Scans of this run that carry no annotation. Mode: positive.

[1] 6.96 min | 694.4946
Mass|Relative intensity (%)
88.1132|8
407.2484|4
579.5344|100
677.5132|4
694.4944|50

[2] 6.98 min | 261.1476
Mass|Relative intensity (%)
98.9765|100
99.9791|26
140.0021|31
141.0058|14
158.9980|48
159.0307|14
160.0014|31
160.0357|16
177.0059|7
180.9787|7
200.0238|5
201.0272|10
201.0626|28
201.0966|7
219.0137|5
219.0477|13
220.0556|13
226.0810|7

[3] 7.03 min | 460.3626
Mass|Relative intensity (%)
57.0750|4
127.1141|18
155.1400|6
243.1585|3
271.1893|61
299.1836|16
299.2207|100
309.2106|18
327.2507|66
355.2478|8
355.2837|41
397.2460|3
400.7758|7
425.3116|3
425.3379|4
430.2887|3
443.2741|5
460.3645|60

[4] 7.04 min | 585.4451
Mass|Relative intensity (%)
59.0637|21
413.2645|7
541.4597|16
541.4847|2
585.4526|100

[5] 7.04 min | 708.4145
Mass|Relative intensity (%)
88.1120|13
708.4127|100

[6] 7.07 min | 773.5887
Mass|Relative intensity (%)
146.9812|2
184.0728|19
492.3434|3
579.5320|4
601.5132|9
725.5052|17
762.5991|100
763.6053|1
764.6069|1
773.5923|14

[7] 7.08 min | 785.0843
Mass|Relative intensity (%)
146.9813|14
455.2545|3
579.5337|31
580.5374|3
601.5159|62
602.5200|5
725.5057|100
726.5116|11
782.0709|3
785.0835|17

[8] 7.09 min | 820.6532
Mass|Relative intensity (%)
184.0735|12
762.5991|100
820.6524|16

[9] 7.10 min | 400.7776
Mass|Relative intensity (%)
86.0950|3
166.0644|6
309.2091|100
311.2943|4
327.2232|21
383.3641|15
400.7835|27

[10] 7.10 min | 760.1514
Mass|Relative intensity (%)
86.0996|4
184.0732|100
185.8439|5
661.2401|6
741.6065|3

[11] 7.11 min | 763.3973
Mass|Relative intensity (%)
86.0980|2
125.0000|4
184.0737|100
185.0766|18
761.1474|4

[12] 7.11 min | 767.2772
Mass|Relative intensity (%)
124.9971|7
184.0735|100
185.0795|45
186.0795|37
187.0790|35
492.3383|14
579.5310|46
581.5341|11
581.5590|15
582.5550|8
762.5878|52
762.6174|17
764.5986|66
764.6251|70

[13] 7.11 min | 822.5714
Mass|Relative intensity (%)
184.0734|9
185.0773|4
579.5363|2
590.3007|1
590.3326|1
725.4899|1
725.5187|3
763.6040|17
764.6050|100
784.5854|11
800.5363|3
822.5772|21

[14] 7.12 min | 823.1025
Mass|Relative intensity (%)
184.0736|10
185.0743|2
186.0835|2
492.3394|4
492.3618|1
579.5289|4
601.5259|1
725.5063|3
762.5803|4
763.6111|10
764.6048|100
784.5789|12
784.6266|4
785.5734|5
785.6000|2
800.5283|1

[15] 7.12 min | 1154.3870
Mass|Relative intensity (%)
184.0699|6
184.0826|4
574.5256|3
601.5501|3
725.5004|11
762.6001|90
762.6661|3
763.5954|11
763.6318|2
784.5791|100
1019.2708|7
1154.3838|45

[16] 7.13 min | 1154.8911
Mass|Relative intensity (%)
184.0722|10
574.5375|5
610.5803|2
725.4930|3
725.5227|8
762.5992|95
763.5530|3
763.5997|67
763.6354|13
763.6539|5
764.6123|77
772.1275|1
776.6244|1
784.5791|100
785.5658|9
785.5900|32
1154.8900|71

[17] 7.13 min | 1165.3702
Mass|Relative intensity (%)
59.0652|7
534.5166|5
534.5413|3
534.5657|1
535.5255|2
552.5469|2
553.5485|3
554.5493|3
610.5905|31
610.6395|2
611.5923|100
612.5933|100
613.5962|42
725.5052|4
776.6107|2
784.5806|46
784.6379|4
1165.3811|56

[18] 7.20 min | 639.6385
Mass|Relative intensity (%)
88.1125|54
252.2725|1
264.2679|9
282.2779|1
509.1819|2
509.2819|1
510.1902|3
510.2850|3
532.8080|1
534.5236|26
552.5341|11
566.2493|3
566.3433|1
622.3083|19
622.4026|7
637.5753|1
637.6157|2
639.6377|100

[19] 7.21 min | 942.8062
Mass|Relative intensity (%)
264.2686|11
282.2773|1
504.5143|1
516.5106|6
534.5226|100
552.5342|47
942.8111|2

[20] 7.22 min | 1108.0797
Mass|Relative intensity (%)
264.2659|12
265.2703|11
534.5228|71
535.5257|100
536.5289|86
537.5365|55
538.5414|10
552.5303|48
553.5350|68
554.5353|38
555.5428|25
556.5336|5
574.5115|7
579.5226|13
580.5253|7
720.5559|8
721.5639|8
1108.0713|69

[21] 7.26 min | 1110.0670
Mass|Relative intensity (%)
164.0117|1
296.2926|2
327.2847|2
553.5380|3
557.5344|1
558.5406|54
575.5214|2
579.5326|23
579.5762|1
610.5796|6
611.5789|3
611.5995|3
720.5614|4
742.5334|28
851.4759|1
937.8265|1
1106.7084|1
1110.0688|100

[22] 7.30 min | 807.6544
Mass|Relative intensity (%)
413.2648|4
537.3954|8
579.5341|100
580.5414|5
624.5701|42
720.5536|67
748.5596|68
772.4268|3
805.0614|2

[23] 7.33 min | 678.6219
Mass|Relative intensity (%)
89.0610|1
133.0873|4
177.1142|1
279.1119|3
283.1737|14
297.1216|1
309.2791|11
391.2762|2
580.5319|4
605.3760|2
617.1799|1
618.1706|8
618.1910|3
643.5563|1
660.6378|2
661.4346|10
661.4683|2
678.6218|100

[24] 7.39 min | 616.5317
Mass|Relative intensity (%)
102.1274|78
283.0086|23
299.0119|10
487.3446|18
498.1508|17
543.3999|34
551.3239|15
553.3167|14
556.4984|14
557.1591|79
563.5322|8
565.3411|51
581.3726|60
598.4112|10
599.3923|45
599.4565|100
599.4908|22
614.1943|11

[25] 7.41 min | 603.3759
Mass|Relative intensity (%)
88.1127|100
89.1140|30
223.0458|47
279.1227|48
335.1783|50
441.3119|7
521.3807|75
521.4064|31
535.3323|16
586.3263|16
603.3803|25

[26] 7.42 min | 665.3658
Mass|Relative intensity (%)
159.0792|4
215.1422|10
241.0640|4
259.0742|5
271.2045|3
279.1168|3
297.1213|4
305.0332|6
315.1350|3
361.0975|5
417.1557|11
503.2872|4
511.1989|19
541.3412|3
567.2617|73
623.3254|100
624.2842|5
665.3693|61

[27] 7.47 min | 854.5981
Mass|Relative intensity (%)
219.1748|100
233.1877|5
447.3380|4
464.3903|3
537.2599|3
579.5190|2
580.3672|3
758.4970|3
758.5298|4
759.4913|2
784.5225|24
794.4666|3
795.6047|2
798.5346|12
798.5632|6
819.4714|2
837.6550|2
854.5893|32

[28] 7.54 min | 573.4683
Mass|Relative intensity (%)
59.0635|27
102.1290|1
155.1445|1
182.1920|1
183.1792|1
300.2258|1
327.2529|1
328.2535|1
355.2838|3
356.2870|6
382.0856|1
383.3168|11
384.3190|25
411.3474|4
412.3503|11
440.3925|1
459.3006|2
573.4727|100

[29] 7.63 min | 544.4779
Mass|Relative intensity (%)
57.0729|2
71.0873|1
127.1123|4
155.1430|7
327.2526|8
355.2842|100
383.3154|67

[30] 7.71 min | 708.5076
Mass|Relative intensity (%)
88.1141|2
202.0398|1
445.0266|1
495.2739|11
551.3306|24
593.5192|2
607.3890|30
651.2182|7
663.4472|26
663.4698|11
667.2297|51
685.2516|2
708.5126|100

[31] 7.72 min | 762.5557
Mass|Relative intensity (%)
86.1158|1
100.1115|5
100.1257|1
184.0742|43
607.3784|1
663.4528|4
663.4697|3
745.5233|4
762.5543|100

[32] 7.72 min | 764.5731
Mass|Relative intensity (%)
102.1292|16
340.2858|1
512.2904|1
579.5323|44
764.5729|100

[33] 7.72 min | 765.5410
Mass|Relative intensity (%)
60.0819|2
102.1287|40
103.1332|6
328.2916|2
340.2859|2
579.5381|11
580.5353|100
663.4492|2
697.2997|3
763.1114|2

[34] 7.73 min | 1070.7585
Mass|Relative intensity (%)
551.3234|2
607.3888|11
663.4532|100
680.4767|29
1070.7584|11

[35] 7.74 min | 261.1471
Mass|Relative intensity (%)
98.9759|100
99.9786|36
113.0566|7
116.9847|6
140.0008|24
141.0063|23
158.9960|29
159.0322|17
160.0010|33
160.0386|21
178.0101|9
200.0287|7
201.0212|6
201.0327|10
201.0553|7
201.0749|5
220.0543|6
261.1447|28

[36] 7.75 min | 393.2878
Mass|Relative intensity (%)
57.0721|3
71.0861|4
113.1288|3
114.1347|6
149.0234|100
150.0267|96
151.0280|49
167.0346|11
168.0372|10
169.0378|8
261.1580|3
263.1545|3
271.9430|4
272.9427|10
280.1642|10
281.1622|9
286.9129|4
393.2923|66

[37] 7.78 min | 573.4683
Mass|Relative intensity (%)
59.0629|74
59.0874|2
95.0874|3
127.1106|3
155.1444|7
156.1488|3
184.1764|4
328.2630|11
355.2829|11
356.2874|44
383.3132|67
384.3195|100
384.3452|7
411.3374|5
412.3502|36
412.3897|5
440.3719|2
469.0845|4

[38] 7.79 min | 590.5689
Mass|Relative intensity (%)
59.0644|1
89.0593|3
133.0864|4
151.0938|2
177.1107|3
195.1227|32
200.2379|4
291.2330|1
377.3198|2
377.3436|1
391.3474|4
530.1215|1
545.4993|1
573.4081|1
588.7052|1
590.5697|100

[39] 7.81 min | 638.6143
Mass|Relative intensity (%)
59.0626|4
223.0502|2
271.2054|4
279.1133|3
335.1818|6
436.8191|2
453.1160|3
489.3745|2
490.4043|4
509.1837|22
509.2080|3
565.2455|23
585.5590|3
603.5195|23
603.5871|7
621.3123|100
621.5439|11
638.6155|8

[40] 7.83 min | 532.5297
Mass|Relative intensity (%)
55.0205|3
89.0069|2
89.0614|2
115.0206|4
133.0845|1
143.0157|33
151.0963|18
161.0264|3
327.2526|3
329.2140|39
333.3042|2
347.2223|3
355.2842|1
371.2461|5
413.2865|2
497.3361|2
515.4106|100
532.5270|34

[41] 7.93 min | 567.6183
Mass|Relative intensity (%)
59.0618|16
69.0445|7
88.1136|70
177.1378|13
311.3147|11
429.3066|5
487.3586|24
507.2313|11
549.5023|8
549.5370|11
550.5557|22
567.6149|100

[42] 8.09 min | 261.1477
Mass|Relative intensity (%)
98.9754|100
99.9810|16
139.9938|9
140.0050|19
141.0022|22
158.0107|8
158.9991|31
159.0333|13
159.9991|20
160.0376|24
177.0042|2
177.0121|7
200.0195|12
200.9668|5
201.0636|14
220.0632|10

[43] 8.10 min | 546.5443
Mass|Relative intensity (%)
89.0595|6
151.0957|49
155.1462|4
156.1444|5
327.2563|9
329.2585|5
333.2992|6
355.2842|21
356.2861|32
357.2255|4
357.2914|42
384.3128|15
384.3279|3
385.3165|30
427.2997|6
511.3671|5
537.5156|4
546.5442|100

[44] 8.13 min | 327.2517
Mass|Relative intensity (%)
57.0722|9
77.0415|2
98.9856|2
109.1030|2
127.1124|11
128.9527|2
137.0221|1
151.0494|1
152.0614|4
153.0707|1
215.0302|4
220.8868|1
224.9680|5
228.0930|2
229.0959|3
251.0454|5
266.9887|11
327.2519|100

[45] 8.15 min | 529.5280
Mass|Relative intensity (%)
59.0629|100
103.0939|9
139.0875|3
139.1225|61
235.1642|7
259.1707|3
413.2700|31

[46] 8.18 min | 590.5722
Mass|Relative intensity (%)
59.0634|100
60.0655|13
88.1148|2
89.0608|5
133.0862|4
200.2327|9
200.2471|2

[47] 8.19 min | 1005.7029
Mass|Relative intensity (%)
199.0726|7
219.1731|14
255.1328|4
255.1470|7
311.2011|17
367.2638|9
423.3345|6
615.5701|2
820.4594|7
820.4852|2
820.5095|2
876.5383|8
876.5736|19
888.2947|1
932.5962|13
932.6340|9
988.6660|3
1005.6962|100

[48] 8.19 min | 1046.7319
Mass|Relative intensity (%)
59.0658|2
59.0742|1
327.2497|6
327.2682|2
355.2835|11
391.2788|1
475.4038|5
475.4247|5
516.4233|38
548.4830|6
554.4629|2
904.6291|2
963.3357|2
984.5233|2
1010.6581|3
1016.5038|2
1046.7279|100

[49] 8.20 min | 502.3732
Mass|Relative intensity (%)
88.1117|19
109.0962|8
111.0932|5
127.1100|11
141.0935|3
313.2281|13
313.2618|38
327.2529|82
341.1960|9
341.2312|100
341.2657|57
355.2868|36
359.2031|5
383.3156|5
467.4196|5
502.3773|19

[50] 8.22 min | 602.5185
Mass|Relative intensity (%)
88.1139|100
213.1371|5
283.2572|40
283.2708|15
311.2940|51

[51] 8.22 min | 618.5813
Mass|Relative intensity (%)
88.0753|4
88.0798|3
88.1133|100
228.2699|5

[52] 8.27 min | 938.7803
Mass|Relative intensity (%)
113.1332|2
149.0230|12
149.0596|2
167.0334|4
167.0697|2
261.1490|4
279.1589|8
390.0331|1
391.2844|100
408.3138|4
419.3513|19
475.4135|34
531.4792|6
548.5041|56
579.5247|1
938.7841|32

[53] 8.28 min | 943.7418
Mass|Relative intensity (%)
411.9647|2
413.2656|100
553.3986|2
553.4569|31
943.7365|55

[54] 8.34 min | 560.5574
Mass|Relative intensity (%)
88.1136|6
89.0611|5
133.0846|4
151.0959|42
170.1283|9
327.2448|8
347.3186|7
355.2862|29
371.2411|12
381.2937|4
399.2721|23
399.3237|6
441.3193|7
463.3932|4
525.3713|11
543.3800|6
543.4409|29
560.5623|100

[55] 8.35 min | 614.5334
Mass|Relative intensity (%)
88.1123|36
267.2647|4
281.0117|12
297.0052|6
313.2706|17
327.2898|52
341.3081|19
415.2452|5
453.3825|6
551.3068|7
563.3409|9
579.3840|14
579.5304|100
597.3810|12
597.4367|6
597.4590|9
597.5360|6
614.5262|90

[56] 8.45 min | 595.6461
Mass|Relative intensity (%)
59.0619|21
69.0445|12
85.0990|5
88.1137|100
205.1358|20
413.2689|17
518.4591|13
560.5477|7
578.3433|20
578.5027|7
578.5986|54
595.6431|91

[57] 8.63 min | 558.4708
Mass|Relative intensity (%)
59.0628|25
88.1137|100
102.1292|7
151.0947|11
169.1246|10
327.2448|8
341.2527|10
355.2822|57
369.2623|48
369.3012|24
369.3606|11
383.3132|42
397.2603|12
397.2939|26
444.9724|9
462.9895|11
523.0797|7
541.4050|24

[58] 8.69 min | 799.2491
Mass|Relative intensity (%)
59.0628|10
149.0235|2
167.0347|1
279.1655|1
391.2826|10
392.2886|2
799.2457|100

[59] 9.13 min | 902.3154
Mass|Relative intensity (%)
88.1123|43
738.4630|5
798.0873|11
842.5114|23
858.0139|23
902.3153|100

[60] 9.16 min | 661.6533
Mass|Relative intensity (%)
346.3373|8
360.3528|9
603.5344|1
626.6121|100
644.6194|2
661.6483|13

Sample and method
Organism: Homo sapiens
Material: vitreous body
Clinical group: proliferative diabetic retinopathy
Method: positive mode
Project: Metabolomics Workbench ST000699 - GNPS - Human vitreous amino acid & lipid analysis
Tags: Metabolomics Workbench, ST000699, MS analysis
